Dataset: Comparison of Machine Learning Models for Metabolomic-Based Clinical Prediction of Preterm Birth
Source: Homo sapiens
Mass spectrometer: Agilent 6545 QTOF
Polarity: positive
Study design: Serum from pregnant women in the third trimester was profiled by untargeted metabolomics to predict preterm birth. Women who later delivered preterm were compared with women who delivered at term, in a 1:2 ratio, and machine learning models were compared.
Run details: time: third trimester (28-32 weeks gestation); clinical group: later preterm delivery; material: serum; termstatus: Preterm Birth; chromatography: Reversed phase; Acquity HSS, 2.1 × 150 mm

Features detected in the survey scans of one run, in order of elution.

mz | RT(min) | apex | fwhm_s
257.099 | 4.46 | 7.2e2 | 5
258.131 | 4.46 | 4.7e2 | 9
209.115 | 4.47 | 8.6e2 | 4
514.305 | 4.47 | 2.7e2 | 7
251.088 | 4.47 | 4.7e2 | 4
179.068 | 4.48 | 3.8e2 | 4
455.262 | 4.48 | 7.1e2 | 6
475.290 | 4.48 | 3.3e2 | 8
240.180 | 4.49 | 7.8e2 | 3
283.114 | 4.49 | 4.7e2 | 19
155.107 | 4.49 | 3.2e2 | 2
407.223 | 4.49 | 4.7e2 | 4
553.810 | 4.49 | 3.8e2 | 9
241.104 | 4.50 | 1.7e3 | 5
223.154 | 4.50 | 3.8e2 | 2
225.110 | 4.51 | 1.7e3 | 9
175.073 | 4.51 | 1.2e3 | 3
194.116 | 4.51 | 6.6e2 | 5
243.120 | 4.51 | 2.9e2 | 7
254.137 | 4.52 | 4.0e2 | 2
583.824 | 4.52 | 3.3e2 | 8
420.731 | 4.52 | 3.6e2 | 5
329.156 | 4.52 | 3.2e2 | 4
153.091 | 4.52 | 3.1e2 | 5
227.124 | 4.52 | 2.9e2 | 5
818.476 | 4.53 | 7.4e2 | 8
561.811 | 4.53 | 5.9e2 | 12
356.881 | 4.53 | 2.7e2 | 5
567.324 | 4.53 | 2.7e2 | 3
197.114 | 4.54 | 1.4e3 | 4
552.806 | 4.54 | 1.1e3 | 12
511.287 | 4.54 | 3.1e2 | 9
166.086 | 4.54 | 9.5e2 | 4
562.314 | 4.54 | 4.4e2 | 10
495.238 | 4.55 | 3.9e2 | 2
271.115 | 4.55 | 3.1e2 | 3
229.105 | 4.55 | 1.2e3 | 5
513.302 | 4.55 | 9.4e2 | 10
504.280 | 4.55 | 5.5e2 | 11
285.130 | 4.55 | 3.1e2 | 6
608.340 | 4.56 | 1.2e3 | 13
269.099 | 4.56 | 7.4e2 | 4
250.113 | 4.56 | 3.0e2 | 2
253.141 | 4.57 | 8.1e2 | 5
476.267 | 4.57 | 5.8e2 | 12
386.204 | 4.57 | 5.7e2 | 6
294.691 | 4.57 | 4.8e2 | 4
170.118 | 4.57 | 3.9e2 | 3
560.316 | 4.57 | 3.7e2 | 8
248.126 | 4.57 | 3.1e2 | 3
617.345 | 4.57 | 5.2e2 | 11
213.073 | 4.57 | 4.7e2 | 9
566.329 | 4.58 | 5.7e2 | 14
588.373 | 4.58 | 4.6e2 | 4
224.128 | 4.58 | 4.2e2 | 3
261.109 | 4.58 | 3.1e2 | 2
608.841 | 4.59 | 6.9e2 | 12
273.130 | 4.59 | 5.8e2 | 15
260.154 | 4.59 | 5.7e2 | 11
180.101 | 4.59 | 3.9e2 | 3
639.358 | 4.59 | 3.3e2 | 11
129.091 | 4.59 | 5.2e2 | 6
221.115 | 4.59 | 4.5e2 | 14
123.081 | 4.60 | 9.1e2 | 5
199.132 | 4.60 | 6.8e2 | 4
358.209 | 4.60 | 6.0e2 | 4
196.097 | 4.60 | 4.2e2 | 6
227.088 | 4.60 | 4.0e2 | 3
586.357 | 4.60 | 3.0e2 | 4
111.081 | 4.61 | 3.9e2 | 6
255.120 | 4.62 | 1.5e3 | 5
245.086 | 4.62 | 6.6e2 | 3
402.235 | 4.62 | 5.6e2 | 3
347.166 | 4.62 | 5.2e2 | 6
193.083 | 4.63 | 1.8e3 | 4
150.089 | 4.63 | 1.7e3 | 4
559.814 | 4.63 | 4.2e2 | 14
227.125 | 4.63 | 3.9e2 | 5
251.088 | 4.63 | 3.7e2 | 3
174.092 | 4.63 | 3.1e2 | 2
239.070 | 4.63 | 1.2e3 | 4
104.044 | 4.63 | 1.1e3 | 3
58.065 | 4.63 | 9.2e2 | 4
211.132 | 4.63 | 4.9e2 | 2
118.051 | 4.63 | 3.0e2 | 2
122.097 | 4.63 | 2.7e2 | 7
265.104 | 4.64 | 7.4e2 | 5
451.250 | 4.64 | 2.8e2 | 3
239.089 | 4.64 | 1.7e3 | 4
209.079 | 4.64 | 1.0e3 | 7
138.063 | 4.64 | 5.3e2 | 4
97.065 | 4.64 | 4.5e2 | 5
241.141 | 4.64 | 3.7e2 | 2
929.543 | 4.64 | 3.2e2 | 8
221.079 | 4.65 | 1.5e3 | 4
203.044 | 4.65 | 6.4e2 | 4
475.324 | 4.65 | 5.8e2 | 3
144.549 | 4.65 | 4.1e2 | 6
139.075 | 4.65 | 5.5e2 | 4
532.302 | 4.66 | 3.9e2 | 10
615.850 | 4.66 | 3.7e2 | 7
469.277 | 4.66 | 3.1e2 | 2
137.096 | 4.67 | 4.2e2 | 4
263.126 | 4.67 | 4.2e2 | 3
307.099 | 4.67 | 4.0e2 | 2
192.102 | 4.67 | 5.6e2 | 4
183.063 | 4.68 | 1.1e3 | 4
663.874 | 4.68 | 8.5e2 | 14
233.114 | 4.68 | 8.7e2 | 4
205.045 | 4.68 | 4.4e2 | 3
90.976 | 4.68 | 3.8e2 | 17
728.413 | 4.69 | 4.8e2 | 14
207.099 | 4.69 | 1.8e3 | 5
531.801 | 4.69 | 6.8e2 | 12
672.879 | 4.69 | 5.6e2 | 13
279.120 | 4.69 | 3.7e2 | 5
750.927 | 4.69 | 3.0e2 | 4
719.409 | 4.70 | 9.3e2 | 10
671.383 | 4.70 | 3.8e2 | 11
169.085 | 4.70 | 5.7e2 | 4
350.224 | 4.70 | 4.2e2 | 9
175.073 | 4.70 | 3.3e2 | 2
163.549 | 4.71 | 1.3e3 | 4
257.135 | 4.71 | 6.7e2 | 4
211.058 | 4.71 | 5.8e2 | 4
471.736 | 4.71 | 5.5e2 | 3
291.080 | 4.71 | 5.4e2 | 3
250.143 | 4.71 | 5.3e2 | 3
261.157 | 4.71 | 5.1e2 | 3
283.114 | 4.71 | 5.0e2 | 21
615.347 | 4.71 | 4.7e2 | 18
143.118 | 4.71 | 4.2e2 | 3
673.380 | 4.71 | 3.3e2 | 13
735.437 | 4.72 | 9.7e2 | 14
386.204 | 4.72 | 8.2e2 | 3
414.235 | 4.72 | 3.8e2 | 17
284.155 | 4.72 | 3.0e2 | 5
719.909 | 4.72 | 7.6e2 | 10
774.942 | 4.72 | 7.2e2 | 10
211.130 | 4.72 | 7.0e2 | 4
143.036 | 4.72 | 5.7e2 | 4
728.915 | 4.72 | 4.6e2 | 9
213.073 | 4.72 | 3.2e2 | 3
335.136 | 4.73 | 1.0e3 | 3
750.426 | 4.73 | 3.4e2 | 9
525.298 | 4.73 | 2.9e2 | 1
624.370 | 4.73 | 1.2e3 | 11
670.882 | 4.73 | 4.7e2 | 11
587.836 | 4.73 | 4.1e2 | 10
125.060 | 4.73 | 3.2e2 | 3
103.054 | 4.74 | 3.8e2 | 2
265.120 | 4.74 | 3.7e2 | 2
452.736 | 4.74 | 1.8e3 | 5
121.083 | 4.74 | 3.0e2 | 2
483.275 | 4.75 | 1.1e3 | 15
587.335 | 4.75 | 7.6e2 | 10
775.444 | 4.75 | 6.5e2 | 10
219.099 | 4.75 | 5.9e2 | 6
727.413 | 4.75 | 3.3e2 | 7
383.130 | 4.75 | 1.7e3 | 5
806.462 | 4.75 | 2.7e2 | 5
642.868 | 4.76 | 5.9e2 | 13
677.397 | 4.76 | 5.5e2 | 10
427.741 | 4.76 | 4.6e2 | 15
945.564 | 4.76 | 3.5e2 | 4
97.065 | 4.76 | 3.5e2 | 3
830.477 | 4.76 | 6.9e2 | 10
238.143 | 4.76 | 5.7e2 | 3
783.946 | 4.76 | 5.0e2 | 10
343.135 | 4.76 | 3.1e2 | 2
252.128 | 4.76 | 3.0e2 | 7
861.493 | 4.76 | 2.9e2 | 8
253.140 | 4.77 | 7.9e2 | 7
736.439 | 4.77 | 4.2e2 | 13
259.151 | 4.77 | 4.0e2 | 4
323.094 | 4.77 | 3.0e2 | 2
839.480 | 4.78 | 5.1e2 | 15
391.192 | 4.78 | 5.0e2 | 6
231.099 | 4.78 | 3.9e2 | 4
838.480 | 4.78 | 3.8e2 | 3
790.955 | 4.78 | 2.8e2 | 4
255.119 | 4.79 | 1.5e3 | 6
239.089 | 4.79 | 1.5e3 | 3
251.175 | 4.79 | 8.0e2 | 3
831.479 | 4.79 | 4.2e2 | 15
834.496 | 4.79 | 4.2e2 | 13
698.905 | 4.79 | 4.1e2 | 9
273.159 | 4.79 | 3.6e2 | 2
126.091 | 4.79 | 1.5e3 | 3
345.151 | 4.79 | 4.5e2 | 4
121.088 | 4.79 | 4.3e2 | 3
261.068 | 4.79 | 4.1e2 | 2
643.370 | 4.79 | 3.9e2 | 12
782.449 | 4.79 | 3.7e2 | 12
261.157 | 4.80 | 4.4e2 | 2
887.014 | 4.80 | 3.8e2 | 9
131.002 | 4.80 | 3.6e2 | 3
830.978 | 4.80 | 6.4e2 | 11
199.094 | 4.80 | 4.6e2 | 5
189.050 | 4.80 | 4.5e2 | 2
726.415 | 4.80 | 4.2e2 | 11
666.269 | 4.80 | 4.0e2 | 3
655.279 | 4.80 | 3.6e2 | 4
449.837 | 4.80 | 3.3e2 | 2
110.060 | 4.81 | 4.1e2 | 2
895.516 | 4.81 | 4.1e2 | 10
781.950 | 4.81 | 3.7e2 | 11
837.482 | 4.81 | 3.5e2 | 9
306.206 | 4.81 | 9.5e2 | 3
197.079 | 4.81 | 9.4e2 | 4
483.776 | 4.81 | 6.0e2 | 15
886.511 | 4.81 | 5.1e2 | 14
281.135 | 4.81 | 4.5e2 | 36
513.303 | 4.81 | 4.4e2 | 6
676.669 | 4.81 | 4.3e2 | 3
227.088 | 4.81 | 2.7e2 | 2
839.983 | 4.82 | 4.1e2 | 10
685.356 | 4.82 | 3.8e2 | 3
789.462 | 4.82 | 2.8e2 | 6
215.126 | 4.83 | 5.9e2 | 5
698.403 | 4.83 | 5.2e2 | 13
224.126 | 4.83 | 3.7e2 | 3
580.345 | 4.83 | 3.6e2 | 5
318.164 | 4.84 | 1.3e3 | 3
613.339 | 4.84 | 1.0e3 | 3
123.081 | 4.84 | 7.8e2 | 5
242.108 | 4.84 | 5.6e2 | 8
197.116 | 4.84 | 5.6e2 | 5
95.086 | 4.84 | 5.4e2 | 5
957.569 | 4.84 | 4.7e2 | 18
886.010 | 4.84 | 4.4e2 | 14
525.302 | 4.84 | 4.0e2 | 10
685.102 | 4.84 | 3.7e2 | 2
837.985 | 4.84 | 2.8e2 | 8
594.343 | 4.84 | 1.2e3 | 17
539.311 | 4.84 | 7.7e2 | 15
203.065 | 4.84 | 5.2e2 | 6
847.506 | 4.84 | 3.7e2 | 14
944.562 | 4.85 | 1.0e3 | 13
212.125 | 4.85 | 7.0e2 | 7
137.096 | 4.85 | 4.9e2 | 4
941.543 | 4.85 | 4.8e2 | 10
109.101 | 4.85 | 4.6e2 | 8
201.112 | 4.85 | 4.3e2 | 3
421.240 | 4.85 | 1.2e3 | 6
895.014 | 4.85 | 4.8e2 | 7
753.937 | 4.85 | 4.1e2 | 12
950.548 | 4.85 | 3.8e2 | 9
713.409 | 4.85 | 2.9e2 | 6
469.276 | 4.85 | 2.8e2 | 2
247.055 | 4.86 | 7.5e2 | 4
355.210 | 4.86 | 4.3e2 | 3
788.464 | 4.86 | 3.9e2 | 16
207.099 | 4.86 | 1.7e3 | 4
172.133 | 4.86 | 7.3e2 | 8
846.503 | 4.86 | 6.9e2 | 18
545.816 | 4.86 | 3.7e2 | 9
137.060 | 4.86 | 2.9e2 | 2
958.572 | 4.86 | 2.7e2 | 6
317.156 | 4.87 | 6.0e2 | 9
98.976 | 4.87 | 4.0e2 | 2
461.293 | 4.87 | 3.4e2 | 5
472.284 | 4.87 | 3.0e2 | 2
169.086 | 4.87 | 3.0e2 | 3
98.044 | 4.88 | 4.3e2 | 2
229.104 | 4.88 | 1.7e3 | 6
650.379 | 4.88 | 9.3e2 | 15
372.224 | 4.88 | 6.2e2 | 3
754.437 | 4.88 | 4.3e2 | 11
809.972 | 4.88 | 3.7e2 | 9
122.097 | 4.88 | 2.8e2 | 2
538.808 | 4.89 | 1.2e3 | 15
352.164 | 4.89 | 9.9e2 | 4
144.982 | 4.89 | 3.3e2 | 8
315.136 | 4.90 | 3.7e2 | 3
997.578 | 4.90 | 3.4e2 | 10
140.107 | 4.90 | 2.8e2 | 2
167.107 | 4.90 | 4.2e2 | 6
893.519 | 4.91 | 4.4e2 | 10
516.827 | 4.91 | 3.2e2 | 3
655.735 | 4.91 | 2.9e2 | 3
182.190 | 4.92 | 6.0e2 | 3
809.470 | 4.92 | 4.2e2 | 11
182.088 | 4.92 | 4.2e2 | 11
268.152 | 4.92 | 6.3e2 | 4
213.110 | 4.92 | 2.9e2 | 4
657.375 | 4.93 | 4.2e2 | 7
595.345 | 4.93 | 4.0e2 | 14
283.151 | 4.93 | 4.0e2 | 7
297.093 | 4.93 | 3.2e2 | 2
199.094 | 4.94 | 1.2e3 | 3
650.879 | 4.94 | 4.6e2 | 12
656.884 | 4.94 | 3.2e2 | 12
340.177 | 4.95 | 1.3e3 | 4
327.140 | 4.95 | 5.6e2 | 13
244.124 | 4.95 | 4.8e2 | 8
435.219 | 4.95 | 3.2e2 | 4
387.161 | 4.95 | 3.1e2 | 3
649.877 | 4.95 | 1.1e3 | 16
601.350 | 4.95 | 4.0e2 | 14
920.536 | 4.95 | 3.0e2 | 7
169.086 | 4.96 | 1.6e3 | 4
761.947 | 4.96 | 4.7e2 | 16
705.912 | 4.96 | 9.1e2 | 15
124.534 | 4.96 | 8.1e2 | 3
865.005 | 4.96 | 3.1e2 | 4
144.985 | 4.96 | 2.9e2 | 3
206.087 | 4.97 | 4.8e2 | 3
214.917 | 4.97 | 3.1e2 | 8
942.546 | 4.97 | 3.1e2 | 2
279.181 | 4.97 | 9.9e2 | 3
465.265 | 4.97 | 6.3e2 | 6
183.101 | 4.97 | 4.4e2 | 3
760.945 | 4.98 | 9.5e2 | 14
207.063 | 4.98 | 5.0e2 | 4
900.526 | 4.98 | 2.8e2 | 4
210.110 | 4.99 | 7.2e2 | 3
213.146 | 4.99 | 6.9e2 | 3
165.089 | 4.99 | 6.9e2 | 3
382.188 | 4.99 | 3.2e2 | 2
140.094 | 4.99 | 8.8e2 | 4
824.479 | 4.99 | 3.2e2 | 4
873.513 | 4.99 | 2.8e2 | 3
179.064 | 5.00 | 1.5e3 | 4
281.099 | 5.00 | 5.1e2 | 5
164.557 | 5.00 | 4.7e2 | 4
227.088 | 5.00 | 3.7e2 | 16
705.411 | 5.01 | 1.1e3 | 16
231.122 | 5.01 | 8.6e2 | 3
873.015 | 5.01 | 4.6e2 | 13
712.417 | 5.01 | 3.8e2 | 11
175.073 | 5.01 | 6.8e2 | 3
196.095 | 5.01 | 4.8e2 | 6
372.224 | 5.01 | 3.0e2 | 2
213.110 | 5.02 | 5.6e2 | 5
265.104 | 5.02 | 4.2e2 | 13
223.130 | 5.02 | 3.7e2 | 4
816.479 | 5.02 | 9.4e2 | 15
872.514 | 5.03 | 7.8e2 | 13
311.146 | 5.03 | 3.0e2 | 5
362.190 | 5.04 | 1.1e3 | 3
153.091 | 5.04 | 1.1e3 | 8
221.078 | 5.04 | 3.8e2 | 1
184.003 | 5.04 | 3.4e2 | 8
257.099 | 5.04 | 3.2e2 | 3
181.083 | 5.05 | 1.3e3 | 4
125.541 | 5.05 | 4.9e2 | 8
171.101 | 5.05 | 5.5e2 | 9
114.092 | 5.05 | 5.1e2 | 3
928.549 | 5.05 | 4.2e2 | 16
125.096 | 5.06 | 4.1e2 | 8
361.182 | 5.06 | 5.2e2 | 8
90.976 | 5.07 | 3.9e2 | 14
823.485 | 5.07 | 3.3e2 | 11
214.918 | 5.07 | 3.2e2 | 2
219.099 | 5.07 | 1.3e3 | 3
872.012 | 5.07 | 6.8e2 | 14
927.546 | 5.07 | 6.1e2 | 14
767.952 | 5.07 | 3.4e2 | 8
183.101 | 5.07 | 2.9e2 | 3
158.063 | 5.07 | 2.8e2 | 3
199.094 | 5.08 | 1.6e3 | 3
817.481 | 5.08 | 5.7e2 | 14
984.082 | 5.08 | 3.0e2 | 9
401.177 | 5.09 | 6.6e2 | 5
125.059 | 5.09 | 3.6e2 | 5
272.154 | 5.09 | 4.8e2 | 6
279.083 | 5.10 | 4.2e2 | 3
150.089 | 5.10 | 1.8e3 | 6
177.089 | 5.10 | 1.3e3 | 3
123.081 | 5.10 | 6.1e2 | 7
983.080 | 5.10 | 4.4e2 | 14
509.291 | 5.10 | 4.4e2 | 6
83.086 | 5.10 | 3.4e2 | 2
124.558 | 5.11 | 1.5e3 | 6
212.059 | 5.11 | 1.0e3 | 6
145.070 | 5.11 | 8.8e2 | 6
281.175 | 5.11 | 3.5e2 | 1
928.048 | 5.11 | 7.0e2 | 12
935.553 | 5.11 | 2.8e2 | 3
335.137 | 5.12 | 1.2e3 | 5
251.185 | 5.12 | 1.1e3 | 5
239.089 | 5.12 | 1.2e3 | 6
384.203 | 5.12 | 1.1e3 | 3
104.044 | 5.12 | 9.4e2 | 5
213.146 | 5.12 | 6.5e2 | 4
934.550 | 5.12 | 2.9e2 | 8
253.140 | 5.13 | 7.5e2 | 12
879.019 | 5.13 | 3.7e2 | 4
990.586 | 5.13 | 3.2e2 | 5
983.581 | 5.14 | 5.9e2 | 14
483.292 | 5.14 | 3.8e2 | 2
167.071 | 5.15 | 3.2e2 | 2
265.140 | 5.16 | 3.0e2 | 4
287.146 | 5.17 | 5.4e2 | 19
157.134 | 5.17 | 5.2e2 | 4
109.101 | 5.17 | 3.8e2 | 5
247.093 | 5.17 | 6.2e2 | 8
184.003 | 5.17 | 3.2e2 | 4
122.097 | 5.17 | 2.8e2 | 4
